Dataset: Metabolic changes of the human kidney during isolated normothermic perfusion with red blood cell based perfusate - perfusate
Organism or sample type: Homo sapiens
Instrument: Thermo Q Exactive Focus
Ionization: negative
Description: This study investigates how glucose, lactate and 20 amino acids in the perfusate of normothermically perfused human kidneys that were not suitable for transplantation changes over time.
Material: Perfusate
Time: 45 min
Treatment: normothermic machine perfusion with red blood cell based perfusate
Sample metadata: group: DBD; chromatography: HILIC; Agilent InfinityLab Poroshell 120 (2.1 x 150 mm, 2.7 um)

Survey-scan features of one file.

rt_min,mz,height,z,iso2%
12.60,89.024,9.8e5,-,-
12.60,78.958,4.6e5,-,-
12.60,99.006,1.0e7,-,-
12.60,194.905,1.8e6,-,-
12.60,172.958,9.1e5,-,-
12.61,263.012,6.8e6,-,-
12.61,101.981,4.2e5,-,-
12.61,352.945,3.2e5,-,-
12.62,532.087,3.5e5,1,-
12.63,181.009,1.5e7,-,-
12.63,246.981,4.3e6,1,-
12.63,428.102,1.4e6,-,-
12.63,146.966,9.6e5,-,-
12.63,450.084,7.8e5,-,-
12.63,155.032,3.8e5,-,-
12.64,286.973,9.2e5,-,-
12.64,291.007,3.7e5,-,-
12.65,258.986,3.6e5,-,-
12.65,133.051,4.1e5,-,-
12.66,78.958,4.3e5,-,-
12.69,140.972,8.0e5,-,-
12.70,204.970,1.5e6,-,-
12.70,141.062,7.3e5,-,-
12.70,78.958,4.0e5,-,-
12.70,368.081,1.2e6,1,-
12.70,270.942,4.3e5,-,-
12.71,258.913,1.1e6,-,-
12.71,73.029,7.1e5,-,-
12.73,78.958,3.6e5,-,-
12.74,302.902,3.3e5,-,-
12.75,176.983,9.1e5,-,-
12.75,100.985,9.1e5,-,-
12.75,218.920,4.3e5,-,-
12.77,162.960,4.2e5,-,-
12.77,144.975,4.1e5,-,-
12.78,236.931,7.0e5,-,-
12.78,78.958,3.7e5,-,-
12.82,78.958,3.3e5,-,-
12.85,292.926,6.9e5,-,-
12.87,140.971,3.4e5,-,-
12.90,78.958,3.9e5,-,-
12.90,146.045,6.8e5,1,-
12.92,175.060,9.2e5,1,-
12.92,147.029,3.5e5,-,-
12.93,357.103,5.7e5,-,-
12.94,121.029,4.5e5,-,-
12.95,191.019,5.5e6,-,-
12.95,165.019,2.3e6,1,-
12.95,315.041,3.6e5,1,-
12.98,288.072,1.7e6,1,-
12.99,192.023,3.2e5,-,-
13.00,291.083,1.8e6,1,-
13.03,174.894,2.9e5,-,-
13.06,175.017,2.9e5,-,-
13.09,78.958,3.6e5,-,-
13.11,121.031,4.1e5,-,-
13.22,174.895,2.8e5,-,-
13.29,78.958,3.2e5,-,-
13.42,350.920,8.1e6,1,-
13.42,462.042,9.8e5,-,-
13.43,78.958,2.9e5,-,-
13.63,121.031,4.4e5,-,-
13.70,526.884,2.9e5,-,-
14.32,121.031,4.9e5,-,-
14.35,216.853,8.9e5,-,-
15.58,392.876,3.5e5,-,-
15.86,173.009,8.2e5,-,-
16.05,184.136,1.3e6,-,-
16.32,145.098,9.9e5,-,-
16.66,216.853,6.2e5,-,-
16.88,119.035,2.0e7,-,-
16.97,120.038,9.7e5,-,-
17.43,216.853,8.4e5,-,-
17.70,216.853,1.5e6,-,-
17.70,217.853,3.3e5,1,-
17.70,294.830,3.3e5,1,9
17.90,216.853,1.3e6,-,-
17.90,217.853,3.0e5,-,-
17.90,294.831,2.8e5,1,9
17.90,275.881,5.4e5,1,-
17.94,121.031,6.0e5,-,-
18.32,216.853,1.8e6,-,-
18.32,217.853,3.9e5,1,-
18.33,294.831,4.2e5,1,-
18.35,274.881,5.3e6,-,-
18.55,227.005,1.2e6,-,-
18.66,348.095,7.8e5,1,-
18.70,112.985,6.5e5,-,-
18.75,156.001,4.5e5,-,-
18.77,166.983,2.2e6,-,-
18.77,352.858,4.1e5,1,-
18.77,234.923,2.3e6,-,-
18.78,330.911,7.1e5,-,-
18.85,155.001,8.9e6,1,4
18.87,252.934,2.0e6,-,-
18.90,312.900,3.6e5,-,-
18.90,346.099,1.1e7,-,-
18.94,343.994,3.0e5,1,-
19.14,347.101,1.5e6,-,-
19.14,196.903,4.9e5,-,-
19.14,194.906,1.1e7,-,-
19.14,192.911,5.5e5,-,-
19.20,284.919,4.1e5,-,-
19.21,195.905,1.7e6,-,-
19.21,315.041,1.2e6,-,-
19.40,288.073,2.2e6,-,-
19.40,272.883,8.2e5,-,-
19.41,291.083,1.1e6,-,-
19.61,286.078,8.3e6,-,-
19.61,166.054,3.6e6,-,-
19.96,287.081,7.2e5,-,-
19.96,247.990,4.4e5,-,-
20.31,172.958,1.0e6,-,-
20.33,235.953,1.0e6,-,-
20.68,94.980,4.6e6,-,-
21.86,116.928,3.7e6,-,-
21.86,135.971,4.0e5,-,-
21.90,115.007,8.9e5,-,-
22.05,115.007,8.4e5,-,-
22.14,117.929,4.3e5,-,-
22.45,158.072,6.3e5,-,-
22.59,213.078,5.4e5,-,-
22.75,82.030,2.3e6,1,-
22.75,138.013,3.8e5,-,-
22.75,117.004,3.6e5,-,-
22.75,109.041,3.5e5,-,-
22.75,115.007,9.7e5,-,-
22.76,136.891,4.6e5,-,-
22.77,134.894,1.7e6,-,-
22.78,283.264,1.3e6,-,-
22.78,186.103,1.7e6,1,1
22.83,133.077,3.8e5,-,-
22.89,182.093,8.1e5,1,-
22.90,212.075,5.1e6,-,-
22.90,147.093,9.1e5,-,-
22.90,163.087,4.0e5,-,-
22.90,149.072,3.7e5,-,-
22.90,149.108,3.2e5,-,-
22.90,73.029,8.3e5,-,-
22.94,115.007,9.7e5,-,-
22.97,216.853,1.1e6,-,-
22.97,200.119,5.0e5,1,-
22.97,349.074,3.4e5,-,-
22.99,161.913,3.8e5,-,-
23.00,146.966,5.5e5,-,-
23.00,256.236,4.5e5,-,-
